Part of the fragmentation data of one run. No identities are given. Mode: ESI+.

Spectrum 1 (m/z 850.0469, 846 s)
BEGIN PEAKS
* 245.934/4
* 245.961/3
* 258.976/4
* 269.948/3
* 319.929/4
* 359.946/4
* 399.987/3
* 409.953/3
* 431.942/4
* 452.956/4
* 540.218/4
* 585.556/4
* 632.198/3
* 655.975/6
* 664.699/3
* 675.983/9
* 694.001/5
* 695.976/3
* 780.754/2
* 807.774/3
* 807.896/3
* 808.000/100
* 808.496/3
* 809.011/20
* 809.685/2
* 810.010/4
* 847.335/2
* 850.051/36
END PEAKS

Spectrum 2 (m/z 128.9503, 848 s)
BEGIN PEAKS
* 78.997/11
* 86.954/9
* 88.979/6
* 89.942/7
* 90.946/15
* 97.972/6
* 100.011/10
* 111.964/5
* 114.971/23
* 117.007/10
* 118.920/5
* 118.944/11
* 118.965/6
* 127.011/12
* 127.032/12
* 128.949/100
END PEAKS

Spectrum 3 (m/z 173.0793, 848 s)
BEGIN PEAKS
* 78.949/6
* 84.959/4
* 97.006/9
* 117.959/6
* 119.950/5
* 121.995/5
* 122.021/8
* 122.966/5
* 130.965/37
* 131.940/8
* 131.975/8
* 132.003/9
* 141.953/5
* 143.973/6
* 145.032/10
* 148.978/100
* 149.939/13
* 149.974/7
* 150.014/75
* 150.969/6
* 151.943/11
* 159.966/13
* 160.988/6
* 162.004/5
* 167.952/6
* 168.020/8
* 173.077/47
END PEAKS

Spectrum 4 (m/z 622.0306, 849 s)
BEGIN PEAKS
* 210.965/3
* 243.944/3
* 254.921/3
* 255.011/3
* 287.947/6
* 289.943/7
* 290.902/3
* 291.940/3
* 295.839/4
* 309.952/4
* 331.958/3
* 332.960/4
* 349.957/6
* 393.970/13
* 426.736/4
* 438.813/5
* 450.219/4
* 468.792/4
* 471.303/5
* 477.977/7
* 485.731/4
* 538.284/4
* 540.003/7
* 550.750/3
* 556.167/3
* 575.691/3
* 598.472/3
* 622.027/100
END PEAKS

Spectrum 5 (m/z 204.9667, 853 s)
BEGIN PEAKS
* 113.953/10
* 116.950/8
* 132.974/10
* 134.959/9
* 138.958/10
* 142.961/10
* 144.984/15
* 145.900/9
* 145.930/9
* 152.976/9
* 153.953/8
* 158.965/9
* 159.970/8
* 163.941/19
* 163.996/11
* 169.974/11
* 172.089/9
* 179.090/11
* 180.990/14
* 181.950/61
* 186.956/60
* 187.962/11
* 191.946/9
* 194.985/8
* 195.959/11
* 195.994/12
* 200.986/8
* 204.969/100
END PEAKS

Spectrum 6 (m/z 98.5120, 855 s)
BEGIN PEAKS
* 87.005/100
* 90.935/2
* 90.946/3
* 96.009/57
* 96.088/5
END PEAKS

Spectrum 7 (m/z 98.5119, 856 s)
BEGIN PEAKS
* 77.999/8
* 86.977/8
* 87.004/100
* 90.946/7
* 95.011/17
* 96.010/93
END PEAKS

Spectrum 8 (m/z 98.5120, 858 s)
BEGIN PEAKS
* 77.998/17
* 87.004/100
* 95.013/12
* 96.010/67
END PEAKS

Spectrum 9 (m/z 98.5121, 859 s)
BEGIN PEAKS
* 78.002/9
* 86.005/9
* 86.895/4
* 87.004/100
* 88.953/4
* 90.948/9
* 95.011/8
* 95.975/9
* 96.010/55
* 97.008/6
END PEAKS

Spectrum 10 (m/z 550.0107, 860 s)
BEGIN PEAKS
* 113.963/7
* 115.960/17
* 116.960/8
* 151.981/7
* 155.016/7
* 181.901/7
* 184.944/11
* 247.931/19
* 250.912/9
* 336.980/7
* 341.945/8
* 354.818/7
* 357.932/9
* 359.797/7
* 441.834/8
* 453.945/9
* 489.779/7
* 495.215/9
* 518.147/8
* 519.498/14
* 526.001/21
* 526.612/8
* 526.991/100
* 527.499/22
* 528.512/9
* 538.504/17
* 539.018/10
* 546.202/9
END PEAKS

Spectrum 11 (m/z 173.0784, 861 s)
BEGIN PEAKS
* 83.931/11
* 84.960/10
* 125.987/18
* 129.967/6
* 130.964/17
* 132.002/25
* 137.136/10
* 138.056/8
* 148.977/46
* 149.939/15
* 150.014/100
* 150.961/11
* 150.974/11
* 157.084/11
* 162.010/9
* 167.945/5
* 173.076/51
END PEAKS

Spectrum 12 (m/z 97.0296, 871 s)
BEGIN PEAKS
* 87.009/100
* 95.012/80
END PEAKS

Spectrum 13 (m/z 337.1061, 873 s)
BEGIN PEAKS
* 137.095/11
* 173.988/10
* 189.005/12
* 209.956/9
* 210.892/6
* 223.939/13
* 239.927/6
* 242.884/7
* 259.885/11
* 275.071/8
* 277.879/7
* 289.870/9
* 290.892/11
* 293.876/9
* 297.847/19
* 310.936/10
* 318.880/8
* 329.899/14
* 337.104/100
END PEAKS

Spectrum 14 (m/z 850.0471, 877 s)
BEGIN PEAKS
* 143.044/3
* 154.995/3
* 173.992/4
* 175.988/3
* 185.948/3
* 227.000/4
* 236.965/3
* 302.925/3
* 343.940/4
* 391.934/3
* 451.957/5
* 523.962/3
* 543.970/3
* 563.966/4
* 635.961/3
* 655.976/5
* 674.459/3
* 675.984/10
* 677.000/3
* 696.996/4
* 804.976/3
* 806.781/3
* 808.000/100
* 808.620/4
* 808.994/16
* 809.976/3
* 810.008/3
* 850.051/49
END PEAKS

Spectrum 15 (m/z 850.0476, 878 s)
BEGIN PEAKS
* 195.957/3
* 227.936/4
* 234.957/3
* 245.943/6
* 294.927/2
* 319.931/3
* 320.839/3
* 328.965/2
* 339.925/4
* 359.945/2
* 411.940/2
* 431.940/5
* 451.945/4
* 515.679/3
* 524.948/3
* 543.952/5
* 563.948/3
* 675.975/16
* 693.986/4
* 696.001/3
* 718.124/2
* 770.408/3
* 770.532/2
* 770.705/3
* 807.844/2
* 808.002/100
* 808.999/13
* 850.050/20
END PEAKS

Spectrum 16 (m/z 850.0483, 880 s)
BEGIN PEAKS
* 175.989/2
* 236.948/2
* 243.945/2
* 246.921/2
* 264.929/2
* 266.890/3
* 299.925/4
* 319.931/5
* 322.933/2
* 431.947/3
* 471.918/2
* 471.943/2
* 524.965/4
* 563.980/3
* 582.605/3
* 655.969/2
* 675.932/2
* 675.978/7
* 797.330/2
* 805.372/3
* 807.831/2
* 807.895/2
* 807.996/100
* 808.108/2
* 808.240/2
* 808.872/2
* 808.999/13
* 850.048/36
END PEAKS

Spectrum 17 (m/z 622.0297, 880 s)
BEGIN PEAKS
* 182.968/4
* 207.956/3
* 211.965/4
* 224.973/3
* 243.943/2
* 247.997/2
* 251.155/4
* 270.982/3
* 287.945/4
* 304.026/3
* 330.851/2
* 334.934/2
* 371.225/3
* 391.975/6
* 393.972/2
* 412.985/3
* 413.971/3
* 449.763/2
* 477.991/4
* 499.783/2
* 524.799/2
* 539.952/3
* 540.012/10
* 558.004/2
* 577.668/2
* 579.301/3
* 584.774/4
* 622.024/100
END PEAKS

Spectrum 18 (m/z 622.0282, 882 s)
BEGIN PEAKS
* 90.976/2
* 184.967/3
* 227.901/2
* 228.911/2
* 230.967/2
* 246.919/4
* 247.899/3
* 254.931/3
* 269.942/2
* 271.937/2
* 287.956/4
* 289.947/5
* 290.939/3
* 309.924/3
* 331.958/2
* 332.928/6
* 390.822/4
* 391.963/2
* 395.959/2
* 396.949/2
* 442.781/2
* 533.804/2
* 534.796/2
* 540.005/15
* 547.092/3
* 558.026/6
* 560.020/4
* 622.027/100
END PEAKS

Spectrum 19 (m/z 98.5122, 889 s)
BEGIN PEAKS
* 77.998/27
* 87.007/100
* 96.008/89
END PEAKS

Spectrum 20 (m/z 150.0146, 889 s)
BEGIN PEAKS
* 84.958/9
* 104.008/9
* 105.028/9
* 109.072/8
* 110.976/8
* 117.968/14
* 122.023/19
* 127.000/11
* 128.019/10
* 130.962/4
* 131.946/9
* 132.959/7
* 136.970/7
* 146.033/8
* 150.014/100
END PEAKS

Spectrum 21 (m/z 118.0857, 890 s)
BEGIN PEAKS
* 90.957/4
* 118.086/100
END PEAKS

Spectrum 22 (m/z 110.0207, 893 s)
BEGIN PEAKS
* 86.005/19
* 87.004/100
* 95.013/10
* 96.010/57
* 97.031/10
* 99.011/38
* 100.030/8
* 107.014/11
END PEAKS

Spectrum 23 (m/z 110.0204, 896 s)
BEGIN PEAKS
* 77.999/29
* 87.006/100
* 96.010/100
* 96.126/12
* 99.011/16
* 108.018/20
END PEAKS

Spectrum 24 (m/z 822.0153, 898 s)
BEGIN PEAKS
* 83.024/12
* 146.000/11
* 203.912/12
* 259.946/9
* 304.025/5
* 321.924/7
* 337.897/7
* 348.975/8
* 373.956/9
* 413.934/8
* 465.982/11
* 469.918/11
* 482.747/9
* 484.965/10
* 557.977/10
* 577.926/8
* 577.987/25
* 578.990/5
* 602.911/5
* 605.979/8
* 689.955/5
* 689.999/14
* 690.021/14
* 690.977/6
* 755.783/19
* 822.020/100
END PEAKS

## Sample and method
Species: Mus musculus
Instrument: Bruker impact HD (Q-TOF)
Study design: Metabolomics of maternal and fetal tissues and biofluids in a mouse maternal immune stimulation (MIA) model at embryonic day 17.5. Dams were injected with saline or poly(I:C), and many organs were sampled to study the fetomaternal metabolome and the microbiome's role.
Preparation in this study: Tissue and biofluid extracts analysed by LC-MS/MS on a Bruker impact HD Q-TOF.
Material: urine
Time: embryonic day 17.5
Treatment: poly(I:C) (maternal immune stimulation)
Study: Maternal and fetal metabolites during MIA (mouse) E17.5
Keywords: Microbiome, pregnancy, fetomaternal
